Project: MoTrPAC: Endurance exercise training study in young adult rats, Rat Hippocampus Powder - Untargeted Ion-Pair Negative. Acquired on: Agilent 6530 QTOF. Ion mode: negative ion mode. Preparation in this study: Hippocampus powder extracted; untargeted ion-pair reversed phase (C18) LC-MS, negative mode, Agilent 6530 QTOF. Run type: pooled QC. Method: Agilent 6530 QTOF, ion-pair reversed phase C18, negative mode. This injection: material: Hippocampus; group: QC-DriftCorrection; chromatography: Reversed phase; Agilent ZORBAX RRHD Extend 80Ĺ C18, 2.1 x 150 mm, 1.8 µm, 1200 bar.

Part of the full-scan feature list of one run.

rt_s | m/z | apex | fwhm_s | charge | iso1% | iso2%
403 | 942.930 | 1.1e3 | 4 | - | - | -
403 | 938.979 | 1.0e3 | 8 | - | - | -
403 | 1158.908 | 8.4e2 | 7 | - | - | -
403 | 748.932 | 8.2e2 | 6 | - | - | -
403 | 1036.961 | 7.6e2 | 4 | - | - | -
403 | 1028.995 | 7.2e2 | 7 | - | - | -
403 | 1039.946 | 6.7e2 | 6 | - | - | -
404 | 634.992 | 3.6e3 | 7 | - | - | -
404 | 991.040 | 2.9e3 | 6 | 1 | 38 | -
404 | 797.045 | 2.8e3 | 6 | - | - | -
404 | 656.973 | 2.8e3 | 8 | - | - | -
404 | 431.037 | 2.0e3 | 7 | - | - | -
404 | 1119.001 | 1.9e3 | 7 | 1 | 50 | -
404 | 472.062 | 1.9e3 | 8 | - | - | -
404 | 1051.946 | 1.8e3 | 18 | - | - | -
404 | 822.971 | 1.7e3 | 6 | - | - | -
404 | 1179.018 | 1.3e3 | 6 | - | - | -
404 | 768.963 | 1.2e3 | 7 | - | - | -
404 | 985.019 | 1.1e3 | 7 | - | - | -
404 | 1056.921 | 9.8e2 | 7 | - | - | -
404 | 742.967 | 9.6e2 | 5 | - | - | -
404 | 453.019 | 8.7e2 | 10 | - | - | -
404 | 1120.964 | 8.7e2 | 7 | - | - | -
404 | 834.996 | 7.8e2 | 9 | - | - | -
404 | 744.979 | 7.7e2 | 7 | - | - | -
404 | 494.046 | 7.3e2 | 9 | - | - | -
404 | 268.983 | 7.0e2 | 9 | - | - | -
404 | 1034.934 | 6.7e2 | 5 | - | - | -
404 | 1024.983 | 6.6e2 | 6 | - | - | -
405 | 918.991 | 3.5e3 | 7 | 1 | 30 | -
405 | 1022.982 | 3.4e3 | 8 | - | - | -
405 | 897.006 | 3.1e3 | 6 | 1 | 20 | -
405 | 746.978 | 2.8e3 | 7 | - | - | -
405 | 752.994 | 2.3e3 | 7 | - | - | -
405 | 1075.037 | 2.2e3 | 6 | - | - | -
405 | 552.985 | 2.2e3 | 7 | - | - | -
405 | 1194.996 | 2.1e3 | 7 | - | - | -
405 | 1001.001 | 1.7e3 | 6 | - | - | -
405 | 866.935 | 1.7e3 | 9 | - | - | -
405 | 1185.034 | 1.6e3 | 6 | - | - | -
405 | 1069.023 | 1.5e3 | 4 | - | - | -
405 | 650.956 | 1.4e3 | 7 | - | - | -
405 | 994.982 | 1.3e3 | 7 | - | - | -
405 | 1134.969 | 1.3e3 | 8 | - | - | -
405 | 666.060 | 1.2e3 | 7 | - | - | -
405 | 1188.979 | 1.2e3 | 7 | - | - | -
405 | 1130.959 | 1.2e3 | 5 | - | - | -
405 | 872.952 | 1.2e3 | 9 | - | - | -
405 | 341.007 | 1.1e3 | 4 | - | - | -
405 | 96.971 | 1.1e3 | 5 | - | - | -
405 | 672.942 | 1.0e3 | 8 | - | - | -
405 | 1142.942 | 1.0e3 | 11 | - | - | -
405 | 1132.971 | 7.5e2 | 7 | - | - | -
405 | 962.960 | 7.3e2 | 8 | - | - | -
405 | 1058.930 | 6.7e2 | 5 | - | - | -
406 | 724.996 | 3.2e3 | 6 | - | - | -
406 | 1112.986 | 3.2e3 | 8 | 1 | 30 | -
406 | 1038.948 | 2.5e3 | 9 | - | - | -
406 | 1016.963 | 2.3e3 | 13 | 1 | 42 | -
406 | 78.960 | 1.8e3 | 9 | - | - | -
406 | 940.974 | 1.8e3 | 8 | 1 | 39 | -
406 | 1136.929 | 1.4e3 | 7 | - | - | -
406 | 570.280 | 9.0e2 | 7 | - | - | -
406 | 1140.984 | 7.7e2 | 7 | - | - | -
407 | 850.971 | 2.6e3 | 12 | - | - | -
407 | 482.102 | 2.3e3 | 6 | - | - | -
407 | 462.976 | 1.6e3 | 9 | - | - | -
407 | 946.988 | 1.5e3 | 7 | - | - | -
407 | 948.949 | 1.3e3 | 12 | - | - | -
407 | 1032.068 | 1.2e3 | 6 | - | - | -
407 | 580.976 | 8.2e2 | 7 | - | - | -
408 | 1054.057 | 2.2e3 | 9 | - | - | -
408 | 1076.042 | 1.5e3 | 6 | - | - | -
408 | 654.117 | 1.4e3 | 5 | - | - | -
408 | 1195.997 | 1.3e3 | 6 | - | - | -
408 | 848.113 | 1.1e3 | 4 | - | - | -
408 | 1008.019 | 1.1e3 | 7 | - | - | -
408 | 1094.015 | 8.5e2 | 4 | - | - | -
409 | 860.059 | 2.0e3 | 4 | - | - | -
409 | 1024.039 | 7.5e2 | 5 | - | - | -
412 | 986.033 | 3.5e3 | 6 | 1 | 40 | -
412 | 1040.036 | 2.8e3 | 7 | - | - | -
412 | 943.077 | 2.6e3 | 7 | - | - | -
412 | 852.942 | 1.2e3 | 7 | - | - | -
413 | 1123.097 | 1.8e3 | 6 | - | - | -
413 | 1190.064 | 1.1e3 | 9 | - | - | -
413 | 1075.114 | 1.0e3 | 7 | - | - | -
416 | 166.018 | 3.5e3 | 4 | - | - | -
416 | 883.066 | 2.5e3 | 6 | - | - | -
416 | 785.088 | 2.4e3 | 5 | - | - | -
416 | 730.114 | 2.2e3 | 6 | - | - | -
416 | 456.021 | 1.9e3 | 5 | - | - | -
416 | 406.003 | 1.9e3 | 5 | - | - | -
416 | 791.098 | 1.8e3 | 5 | - | - | -
416 | 1196.159 | 1.4e3 | 5 | - | - | -
416 | 979.088 | 1.2e3 | 6 | - | - | -
416 | 915.047 | 1.0e3 | 5 | - | - | -
416 | 611.143 | 8.7e2 | 11 | - | - | -
417 | 552.043 | 2.9e3 | 6 | - | - | -
417 | 462.034 | 2.7e3 | 8 | 1 | 28 | -
417 | 903.095 | 2.7e3 | 6 | - | - | -
417 | 568.010 | 2.5e3 | 7 | - | - | -
417 | 1015.086 | 2.1e3 | 6 | - | - | -
417 | 1001.070 | 1.9e3 | 6 | - | - | -
417 | 875.091 | 1.8e3 | 7 | - | - | -
417 | 538.026 | 1.6e3 | 8 | - | - | -
417 | 1031.051 | 1.6e3 | 4 | - | - | -
417 | 629.116 | 1.6e3 | 6 | - | - | -
417 | 753.181 | 1.4e3 | 6 | - | - | -
417 | 803.055 | 1.4e3 | 5 | - | - | -
417 | 612.064 | 1.3e3 | 6 | - | - | -
417 | 919.056 | 1.3e3 | 4 | - | - | -
417 | 746.040 | 1.3e3 | 8 | - | - | -
417 | 178.886 | 1.2e3 | 9 | - | - | -
417 | 360.087 | 1.1e3 | 4 | - | - | -
417 | 1129.034 | 8.7e2 | 6 | - | - | -
417 | 1071.183 | 7.5e2 | 5 | - | - | -
418 | 574.028 | 3.4e3 | 8 | - | - | -
418 | 686.020 | 3.0e3 | 5 | 1 | 28 | -
418 | 536.096 | 2.9e3 | 11 | - | - | -
418 | 672.004 | 2.0e3 | 5 | - | - | -
418 | 708.002 | 1.8e3 | 5 | - | - | -
418 | 680.002 | 1.7e3 | 5 | - | - | -
418 | 701.987 | 1.6e3 | 6 | - | - | -
418 | 805.981 | 1.5e3 | 6 | - | - | -
418 | 1149.065 | 1.2e3 | 4 | - | - | -
418 | 448.113 | 1.1e3 | 6 | - | - | -
418 | 799.960 | 9.8e2 | 7 | - | - | -
419 | 110.986 | 2.1e3 | 10 | - | - | -
419 | 819.996 | 2.1e3 | 6 | - | - | -
419 | 270.933 | 1.6e3 | 7 | - | - | -
419 | 933.934 | 1.6e3 | 8 | - | - | -
419 | 589.993 | 1.5e3 | 9 | - | - | -
419 | 813.978 | 1.4e3 | 5 | 1 | 57 | -
419 | 1081.930 | 1.3e3 | 5 | - | - | -
419 | 558.078 | 1.2e3 | 11 | - | - | -
419 | 953.977 | 1.1e3 | 5 | - | - | -
419 | 969.933 | 1.1e3 | 5 | - | - | -
419 | 947.953 | 1.1e3 | 6 | - | - | -
419 | 835.961 | 1.1e3 | 8 | - | - | -
420 | 446.098 | 2.0e3 | 7 | - | - | -
420 | 210.911 | 1.9e3 | 17 | - | - | -
420 | 1051.948 | 1.9e3 | 13 | - | - | -
420 | 955.972 | 1.8e3 | 15 | - | - | -
420 | 596.903 | 1.6e3 | 6 | - | - | -
420 | 222.979 | 1.4e3 | 8 | - | - | -
420 | 484.912 | 1.3e3 | 6 | - | - | -
420 | 752.859 | 1.1e3 | 5 | - | - | -
420 | 244.960 | 1.0e3 | 7 | - | - | -
420 | 730.876 | 1.0e3 | 6 | - | - | -
420 | 758.878 | 8.4e2 | 5 | - | - | -
420 | 288.121 | 8.2e2 | 5 | - | - | -
420 | 931.996 | 7.1e2 | 9 | - | - | -
420 | 917.975 | 7.1e2 | 6 | - | - | -
421 | 490.930 | 1.4e3 | 6 | - | - | -
421 | 506.893 | 1.2e3 | 5 | - | - | -
421 | 378.936 | 8.4e2 | 9 | - | - | -
421 | 550.949 | 8.0e2 | 6 | - | - | -
421 | 1089.893 | 7.8e2 | 4 | - | - | -
421 | 596.006 | 7.0e2 | 5 | - | - | -
421 | 1087.959 | 7.0e2 | 7 | - | - | -
423 | 640.871 | 9.0e2 | 7 | - | - | -
423 | 474.981 | 7.5e2 | 4 | - | - | -
424 | 496.961 | 7.6e2 | 9 | - | - | -
425 | 1037.933 | 1.6e3 | 14 | 1 | 45 | -
426 | 459.032 | 9.2e2 | 8 | - | - | -
426 | 957.968 | 8.3e2 | 13 | - | - | -
426 | 135.031 | 8.1e2 | 10 | - | - | -
428 | 229.012 | 3.4e3 | 5 | - | - | -
428 | 894.051 | 2.1e3 | 9 | 1 | 35 | -
428 | 928.115 | 1.9e3 | 5 | - | - | -
428 | 96.970 | 1.6e3 | 17 | - | - | -
428 | 178.884 | 1.3e3 | 14 | - | - | -
428 | 916.036 | 1.3e3 | 6 | - | - | -
428 | 672.258 | 1.3e3 | 9 | - | - | -
428 | 146.967 | 6.6e2 | 4 | - | - | -
429 | 328.937 | 2.4e3 | 7 | - | - | -
429 | 914.103 | 2.3e3 | 8 | 1 | 39 | -
429 | 818.056 | 1.6e3 | 8 | - | - | -
429 | 930.058 | 1.5e3 | 5 | - | - | -
429 | 652.045 | 1.2e3 | 7 | - | - | -
429 | 146.047 | 1.0e3 | 7 | - | - | -
429 | 908.069 | 9.3e2 | 7 | - | - | -
429 | 1010.208 | 8.6e2 | 5 | - | - | -
429 | 191.020 | 7.3e2 | 5 | - | - | -
430 | 969.184 | 3.3e3 | 11 | 1 | 49 | 20
430 | 726.098 | 2.3e3 | 10 | - | - | -
430 | 686.088 | 1.3e3 | 9 | - | - | -
430 | 798.028 | 1.1e3 | 11 | - | - | -
430 | 951.608 | 1.0e3 | 5 | - | - | -
430 | 660.009 | 7.2e2 | 8 | - | - | -
430 | 727.042 | 6.7e2 | 10 | - | - | -
431 | 638.024 | 3.2e3 | 9 | 1 | 27 | -
431 | 982.152 | 2.1e3 | 9 | 1 | 42 | -
431 | 1015.640 | 2.1e3 | 8 | 2 | 97 | -
431 | 826.108 | 1.2e3 | 8 | - | - | -
431 | 804.045 | 1.1e3 | 12 | - | - | -
431 | 864.125 | 1.1e3 | 8 | - | - | -
431 | 655.995 | 8.1e2 | 8 | - | - | -
431 | 1024.117 | 8.0e2 | 7 | - | - | -
